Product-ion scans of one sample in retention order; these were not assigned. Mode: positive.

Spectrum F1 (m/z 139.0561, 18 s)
(66.0421,4) | (82.0478,2) | (93.0519,100) | (94.0568,7) | (95.0675,12) | (96.0742,2) | (97.0459,3) | (110.0416,4) | (121.0456,68) | (122.0480,4)
(137.0520,2) | (139.0558,13)

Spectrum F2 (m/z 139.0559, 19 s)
(66.0427,4) | (68.0572,2) | (93.0516,100) | (94.0557,6) | (95.0675,10) | (96.0720,1) | (97.0468,2) | (119.0419,4) | (121.0456,62) | (122.0482,5)
(137.0508,5) | (139.0549,16)

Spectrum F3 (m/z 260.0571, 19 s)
(84.0879,26) | (84.9649,20) | (101.0157,17) | (119.0259,34) | (129.0094,75) | (131.0239,18) | (137.0335,17) | (143.0240,32) | (147.0191,100) | (161.0368,32)
(162.9975,17) | (177.0314,28) | (190.9943,24) | (219.0387,23)

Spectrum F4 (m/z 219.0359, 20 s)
(101.0151,55) | (119.0250,93) | (121.0230,14) | (129.0093,77) | (131.0242,26) | (137.0355,28) | (143.0257,23) | (147.0194,100) | (148.0225,12) | (149.0157,14)
(149.0361,12) | (161.0356,28) | (162.9981,11) | (173.0348,10)

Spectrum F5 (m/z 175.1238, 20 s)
(68.0594,7) | (70.0729,100) | (71.0765,5) | (84.0875,12) | (101.0151,7) | (113.0779,18) | (116.0764,12) | (119.0260,8) | (126.0184,6) | (128.0256,5)
(130.1034,18) | (131.0266,5) | (159.0813,6) | (161.0334,7)

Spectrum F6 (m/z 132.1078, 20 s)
(69.0784,20) | (70.0742,11) | (84.0880,24) | (86.1033,100) | (87.1049,6) | (112.0268,4) | (119.0253,5)

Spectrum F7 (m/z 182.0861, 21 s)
(77.0467,4) | (91.0614,100) | (92.0651,6) | (95.0560,46) | (105.0517,12) | (107.0554,20) | (109.0708,6) | (118.0709,7) | (119.0558,67) | (120.0596,3)
(123.0500,54) | (136.0818,77) | (137.0818,3) | (147.0491,8)

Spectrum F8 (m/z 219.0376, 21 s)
(101.0147,59) | (105.0089,12) | (113.0150,13) | (119.0255,96) | (129.0095,79) | (131.0258,29) | (137.0359,30) | (143.0248,25) | (147.0193,100) | (149.0199,13)
(149.0338,20) | (161.0352,39) | (162.9990,16) | (189.0415,12)

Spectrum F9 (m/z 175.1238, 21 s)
(70.0734,100) | (72.0890,5) | (84.0888,5) | (84.9682,4) | (98.0653,5) | (105.0106,5) | (113.0766,28) | (116.0786,14) | (119.0245,10) | (130.1038,12)
(131.0252,5) | (133.0419,7) | (159.0808,11) | (175.1259,5)

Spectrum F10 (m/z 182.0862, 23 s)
(91.0612,100) | (92.0645,5) | (95.0562,43) | (103.0606,4) | (105.0513,13) | (107.0559,16) | (109.0708,4) | (118.0719,8) | (119.0553,60) | (120.0580,4)
(123.0498,51) | (136.0815,71) | (137.0851,4) | (147.0501,7)

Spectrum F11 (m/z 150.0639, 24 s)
(61.0196,28) | (74.0311,9) | (82.0475,7) | (84.0518,41) | (86.9994,24) | (87.0348,10) | (102.0619,11) | (104.0599,7) | (105.0096,15) | (110.0415,50)
(128.0518,19) | (133.0387,12) | (134.0508,9) | (135.0360,100)

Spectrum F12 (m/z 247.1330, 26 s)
(70.0738,25) | (72.0889,59) | (84.0515,53) | (84.0883,26) | (86.1041,83) | (116.0767,100) | (129.0097,25) | (130.0569,25) | (132.1079,40) | (147.0199,34)
(148.0650,29) | (161.0349,33) | (186.1184,22) | (195.0399,26)

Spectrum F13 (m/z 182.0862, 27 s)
(77.0453,4) | (91.0612,100) | (92.0642,5) | (95.0559,45) | (105.0513,13) | (107.0556,21) | (109.0714,5) | (118.0712,7) | (119.0550,58) | (120.0601,4)
(123.0500,48) | (136.0813,71) | (137.0850,4) | (147.0491,6)

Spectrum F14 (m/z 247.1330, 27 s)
(70.0736,21) | (72.0880,51) | (84.0512,47) | (84.0880,20) | (86.1037,86) | (116.0767,100) | (118.0930,18) | (119.0243,16) | (130.0548,17) | (132.1077,25)
(147.0184,27) | (148.0665,23) | (161.0352,19) | (195.0403,23)

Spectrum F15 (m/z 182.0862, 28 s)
(77.0463,5) | (91.0612,100) | (92.0645,5) | (95.0560,43) | (105.0512,11) | (107.0555,18) | (109.0714,4) | (118.0712,8) | (119.0553,55) | (120.0596,3)
(123.0502,46) | (136.0814,62) | (137.0846,4) | (147.0500,6)

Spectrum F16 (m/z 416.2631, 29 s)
(86.1036,11) | (132.1073,10) | (172.0866,8) | (208.1083,7) | (275.1850,19) | (276.1876,7) | (285.1698,38) | (286.1562,11) | (303.1799,100) | (304.1821,28)
(305.1780,18) | (319.1589,10) | (321.1904,34) | (322.1924,9)

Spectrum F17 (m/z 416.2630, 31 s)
(86.1036,10) | (132.1078,11) | (172.0869,8) | (190.0974,6) | (275.1863,20) | (276.1872,6) | (285.1707,28) | (286.1645,10) | (287.1642,5) | (303.1802,100)
(304.1819,25) | (305.1789,16) | (321.1891,29) | (322.1925,9)

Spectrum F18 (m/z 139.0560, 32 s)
(82.0467,5) | (92.0303,5) | (93.0519,100) | (94.0482,10) | (95.0682,13) | (110.0411,24) | (119.0419,31) | (120.0417,4) | (121.0463,58) | (137.0508,37)
(139.0552,16)

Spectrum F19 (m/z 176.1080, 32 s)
(70.0731,100) | (84.0867,7) | (84.9687,6) | (113.0776,58) | (114.0609,10) | (116.0763,9) | (130.1025,6) | (156.9822,5) | (159.0810,19) | (173.0023,6)

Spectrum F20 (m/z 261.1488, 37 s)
(69.0785,8) | (84.0517,13) | (84.0878,32) | (86.1038,100) | (102.0612,7) | (130.0566,10) | (130.0945,11) | (131.0633,5) | (132.1078,23) | (147.0191,5)
(147.1195,5) | (148.0659,11) | (200.1328,13) | (254.0589,5)

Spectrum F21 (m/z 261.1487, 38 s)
(69.0770,5) | (84.0513,14) | (84.0880,31) | (86.1035,100) | (87.1077,7) | (102.0617,8) | (129.1066,5) | (130.0556,18) | (130.0913,9) | (131.0643,6)
(132.1074,10) | (148.0652,21) | (166.0773,6) | (200.1328,13)

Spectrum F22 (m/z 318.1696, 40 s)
(70.0723,24) | (84.0510,37) | (84.0878,26) | (86.1036,100) | (102.0614,26) | (116.0773,26) | (129.1074,20) | (130.0931,51) | (143.1237,23) | (147.1178,18)
(157.1390,21) | (187.0744,44) | (187.1496,26) | (201.0905,33)

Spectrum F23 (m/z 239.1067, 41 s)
(84.0879,20) | (86.1037,7) | (91.0613,13) | (95.0545,5) | (110.0770,6) | (119.0541,21) | (123.0504,41) | (129.1092,5) | (130.0931,15) | (136.0816,100)
(137.0844,8) | (147.0488,12) | (162.0603,4) | (165.0600,23)

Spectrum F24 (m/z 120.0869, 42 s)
(77.0465,35) | (78.0505,5) | (91.0607,46) | (92.0658,4) | (93.0728,3) | (95.0556,43) | (96.0605,6) | (102.0501,8) | (103.0605,100) | (104.0642,11)
(105.0513,68) | (106.0542,3) | (118.0710,13) | (120.0858,16)

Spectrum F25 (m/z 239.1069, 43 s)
(84.0881,15) | (86.1043,5) | (91.0615,9) | (110.0773,6) | (119.0546,23) | (120.0582,5) | (123.0505,34) | (129.1091,6) | (130.0938,6) | (136.0815,100)
(137.0843,9) | (147.0502,7) | (162.0584,5) | (165.0594,31)

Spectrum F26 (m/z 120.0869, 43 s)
(77.0459,27) | (78.0505,2) | (91.0609,43) | (92.0644,5) | (93.0761,3) | (95.0562,36) | (102.0531,10) | (103.0606,100) | (104.0642,10) | (105.0512,68)
(106.0543,3) | (117.0632,2) | (118.0704,8) | (120.0867,17)

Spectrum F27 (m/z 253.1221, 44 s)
(84.0876,14) | (103.0622,7) | (110.0776,9) | (119.0554,7) | (120.0862,24) | (123.0502,8) | (130.0919,10) | (136.0814,37) | (137.0514,100) | (147.0490,7)
(147.1195,7) | (149.0750,10) | (165.0594,12) | (234.9564,12)

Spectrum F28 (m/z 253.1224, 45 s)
(84.0884,16) | (110.0773,7) | (119.0563,9) | (120.0872,25) | (123.0498,10) | (130.0924,9) | (136.0818,39) | (137.0515,100) | (147.0485,6) | (149.0765,7)
(163.0537,8) | (165.0597,16) | (193.0682,6) | (234.9566,15)

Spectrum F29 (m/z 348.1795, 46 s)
(74.0678,9) | (84.0880,12) | (86.1025,22) | (120.0863,100) | (130.0926,13) | (136.0677,78) | (149.0661,10) | (165.0572,9) | (166.0919,48) | (182.0858,13)
(184.0682,10) | (187.1483,20) | (217.0821,9) | (219.9947,11)

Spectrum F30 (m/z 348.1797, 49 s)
(72.0894,12) | (84.0891,13) | (86.1036,26) | (120.0869,100) | (129.1080,18) | (131.0550,15) | (136.0692,33) | (149.0644,10) | (162.0630,10) | (166.0917,45)
(187.1511,36) | (203.1084,12) | (235.0987,15) | (238.0072,15)

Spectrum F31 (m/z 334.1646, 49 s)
(86.1050,3) | (103.0607,6) | (104.0639,4) | (107.0565,4) | (120.0868,100) | (121.0904,52) | (129.0710,3) | (131.0549,3) | (166.0918,41) | (167.0947,29)
(171.0816,3) | (173.1329,5) | (187.1493,3) | (189.0948,3)

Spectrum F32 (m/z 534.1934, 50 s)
(120.0872,12) | (147.0811,7) | (166.0907,15) | (178.0600,9) | (196.0692,12) | (204.0383,8) | (222.0484,41) | (240.0592,79) | (241.0638,7) | (351.1019,6)
(369.1147,100) | (370.1205,21) | (387.1247,33) | (388.1288,6)

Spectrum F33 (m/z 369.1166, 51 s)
(110.0774,40) | (120.0864,48) | (136.0823,48) | (156.0818,34) | (166.0929,18) | (176.0451,19) | (178.0587,55) | (194.0533,18) | (196.0684,53) | (203.1394,12)
(204.0392,24) | (222.0485,71) | (240.0578,100) | (241.0620,13)

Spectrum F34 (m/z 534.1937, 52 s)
(120.0864,15) | (147.0811,8) | (157.1389,7) | (166.0915,13) | (178.0605,11) | (196.0698,12) | (204.0369,11) | (222.0475,52) | (240.0588,85) | (241.0618,12)
(369.1159,100) | (370.1167,27) | (387.1253,37) | (388.1332,11)

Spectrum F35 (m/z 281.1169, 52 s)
(84.0514,7) | (84.0880,6) | (103.0610,11) | (104.0587,6) | (120.0868,100) | (121.0904,5) | (130.0918,4) | (133.0389,6) | (136.0820,5) | (146.0678,5)
(151.1290,8) | (152.0631,5) | (165.0587,4) | (235.1837,11)

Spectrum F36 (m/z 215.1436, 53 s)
(70.0730,23) | (72.0888,58) | (84.0888,24) | (84.9672,27) | (102.9759,6) | (110.0776,5) | (116.0776,100) | (125.0781,6) | (130.0886,5) | (158.9355,6)
(174.9886,7) | (176.9446,6) | (176.9855,4) | (204.9504,6)

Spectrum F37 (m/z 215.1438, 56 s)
(70.0735,33) | (72.0891,34) | (84.0893,13) | (84.9675,23) | (86.1049,9) | (110.0775,11) | (116.0774,100) | (117.0799,8) | (125.0777,6) | (130.0930,11)
(130.9390,6) | (156.9813,6) | (194.9506,6) | (198.9380,5)

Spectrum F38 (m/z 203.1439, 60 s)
(84.0879,12) | (86.1032,100) | (87.1062,6) | (103.0617,5) | (110.0778,11) | (120.0873,5) | (132.0851,4) | (132.1074,31) | (156.9800,12) | (158.1214,4)
(166.9625,4) | (174.9876,21) | (178.9810,4) | (184.9749,11)

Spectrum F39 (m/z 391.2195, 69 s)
(84.0501,12) | (86.1038,44) | (102.0624,17) | (130.0538,11) | (141.0722,9) | (142.1325,10) | (143.1225,8) | (148.0650,15) | (157.1373,8) | (158.0150,11)
(187.1492,100) | (215.1446,26) | (241.0851,11) | (259.1013,13)

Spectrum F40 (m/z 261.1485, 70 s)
(84.0517,87) | (84.0876,33) | (86.1037,100) | (102.0620,12) | (110.0774,15) | (129.1071,11) | (132.1082,42) | (136.0791,12) | (143.1234,36) | (197.1347,15)
(234.9529,17) | (236.9514,15) | (244.9412,11) | (252.9616,12)

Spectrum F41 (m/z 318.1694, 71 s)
(72.0887,18) | (84.0515,12) | (84.0883,15) | (86.1034,100) | (116.0769,10) | (129.1083,11) | (130.0557,16) | (143.1234,96) | (144.1273,10) | (148.0666,24)
(159.0956,12) | (185.1681,12) | (187.0775,10) | (201.1311,14)

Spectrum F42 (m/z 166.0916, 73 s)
(77.0459,4) | (79.0618,4) | (84.9672,9) | (91.0614,8) | (93.0767,6) | (95.0560,5) | (103.0609,74) | (104.0642,4) | (105.0517,12) | (107.0561,3)
(118.0731,2) | (119.0802,2) | (120.0867,100) | (121.0906,5)

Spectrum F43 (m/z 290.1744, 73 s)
(84.0895,16) | (86.1036,100) | (113.0753,6) | (120.0720,12) | (129.1090,10) | (130.0703,7) | (130.0947,11) | (132.0860,6) | (143.1237,65) | (144.0880,8)
(147.0498,6) | (159.0975,20) | (222.0117,13) | (234.9546,7)

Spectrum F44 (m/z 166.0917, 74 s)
(77.0462,4) | (79.0620,4) | (84.9666,9) | (91.0614,7) | (93.0768,7) | (95.0556,4) | (103.0607,76) | (104.0642,5) | (105.0512,11) | (107.0564,2)
(118.0707,2) | (119.0780,3) | (120.0868,100) | (121.0906,4)

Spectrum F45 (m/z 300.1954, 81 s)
(70.0733,40) | (86.1042,22) | (108.0748,24) | (110.0779,15) | (120.0870,17) | (130.0923,14) | (152.0629,46) | (164.0264,14) | (183.1538,41) | (185.0880,37)
(186.0957,100) | (221.0646,56) | (234.1173,14) | (276.0819,19)

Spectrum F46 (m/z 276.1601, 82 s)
(86.1031,14) | (120.0890,4) | (132.1077,13) | (136.0807,14) | (143.1225,8) | (189.1266,4) | (198.9365,7) | (203.9441,5) | (213.9306,5) | (216.9456,12)
(234.9562,100) | (235.9566,8) | (236.9554,7) | (252.9658,32)

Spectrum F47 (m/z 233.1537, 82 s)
(84.0879,65) | (86.1033,59) | (87.1084,22) | (117.0613,23) | (120.0877,26) | (130.0705,35) | (130.0951,21) | (132.0876,67) | (132.1078,28) | (159.0976,26)
(185.0883,46) | (198.9374,65) | (216.9446,100) | (221.0655,29)

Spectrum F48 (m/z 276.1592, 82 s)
(86.1036,12) | (91.0614,6) | (110.0779,4) | (116.0766,4) | (132.1075,13) | (136.0818,19) | (143.1225,11) | (164.0289,4) | (198.9360,10) | (216.9450,16)
(234.9557,100) | (235.9547,8) | (236.9541,4) | (252.9665,34)

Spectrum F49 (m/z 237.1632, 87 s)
(72.0888,9) | (84.0879,17) | (86.1022,8) | (107.0553,50) | (129.1089,10) | (130.0938,13) | (147.1194,7) | (169.9387,8) | (186.9402,9) | (198.9350,19)
(201.9277,10) | (203.9477,7) | (216.9479,17) | (234.9543,100)

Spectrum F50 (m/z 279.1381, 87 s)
(70.0732,5) | (84.0884,2) | (91.0611,18) | (116.0770,26) | (118.0712,5) | (119.0559,17) | (120.0870,3) | (136.0814,100) | (137.0848,6) | (147.0492,3)
(213.9282,2) | (234.9564,3) | (235.9581,4) | (236.9526,4)

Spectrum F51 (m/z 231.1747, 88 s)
(69.0784,10) | (70.0748,13) | (72.0888,10) | (74.0680,8) | (84.0887,33) | (86.1034,100) | (117.0647,9) | (120.0875,8) | (130.0752,10) | (130.0915,9)
(132.0894,9) | (142.0709,7) | (159.0975,10) | (200.9496,8)

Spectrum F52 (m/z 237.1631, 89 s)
(72.0888,7) | (84.0881,12) | (107.0561,54) | (129.1085,6) | (130.0931,13) | (149.0667,7) | (169.9357,11) | (183.9140,6) | (198.9354,17) | (201.9271,6)
(203.9431,10) | (216.9456,19) | (220.1361,13) | (234.9560,100)

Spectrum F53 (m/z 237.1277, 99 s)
(84.0884,16) | (86.1027,6) | (103.0627,6) | (107.0561,7) | (110.0783,9) | (120.0872,100) | (121.0888,12) | (130.0925,12) | (146.0650,5) | (166.0914,14)
(169.9378,9) | (198.9353,11) | (216.9449,18) | (234.9554,81)

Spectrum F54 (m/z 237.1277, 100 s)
(84.0878,10) | (86.1039,8) | (103.0617,11) | (107.0550,12) | (120.0868,100) | (121.0889,5) | (130.0944,6) | (166.0899,9) | (169.9377,5) | (183.9168,5)
(198.9342,6) | (203.9426,7) | (216.9450,15) | (234.9563,69)

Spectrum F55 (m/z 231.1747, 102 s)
(69.0790,8) | (70.0744,5) | (72.0888,100) | (84.0880,8) | (84.9673,9) | (86.1029,63) | (110.0776,7) | (129.1090,6) | (130.0757,6) | (132.1088,13)
(142.0702,7) | (147.1209,6) | (176.9439,8) | (216.9477,6)

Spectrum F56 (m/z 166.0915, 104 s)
(84.9670,100) | (91.0619,5) | (103.0611,30) | (105.0519,8) | (120.0870,33) | (133.9860,13) | (142.9913,20)

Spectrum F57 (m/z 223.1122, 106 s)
(84.0878,12) | (103.0602,8) | (107.0668,15) | (108.0741,44) | (120.0870,100) | (130.0708,6) | (166.0920,5) | (169.0719,5) | (170.0762,5) | (174.9896,20)
(185.0877,41) | (186.0957,58) | (187.0997,6) | (221.0629,8)

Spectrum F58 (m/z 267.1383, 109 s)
(74.0676,15) | (84.0869,17) | (91.0633,5) | (103.0608,7) | (110.0779,11) | (120.0870,100) | (121.0882,8) | (129.1060,6) | (130.0712,8) | (131.0531,6)
(131.9784,6) | (147.1210,5) | (166.0915,22) | (234.9555,7)

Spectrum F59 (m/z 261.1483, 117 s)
(84.0514,74) | (86.1037,100) | (120.0881,12) | (130.0563,20) | (132.1084,44) | (143.1246,18) | (170.1216,12) | (198.1147,17) | (234.9535,39) | (235.9544,15)
(236.9539,10) | (244.9426,20) | (248.9448,16) | (252.9654,11)

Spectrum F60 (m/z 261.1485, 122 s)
(84.0517,77) | (86.1039,100) | (130.0547,27) | (132.1073,58) | (143.1240,23) | (189.1288,12) | (198.1154,23) | (231.0216,12) | (234.9553,40) | (235.9557,15)
(236.9544,13) | (244.9374,15) | (248.9450,15) | (252.9679,15)

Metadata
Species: Mus musculus
Instrument: impact
Treatment: Trypanosoma cruzi infection (CL+Luc)
Extract: 50% methanol
Latitude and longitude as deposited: 32.84 N, 117.26 W
Material: feces
Time: day 0 post-infection
Method: LC-MS C18 positive ESI, maXis Impact
Health: Chagas disease (infected)
Infection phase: pre
MassIVE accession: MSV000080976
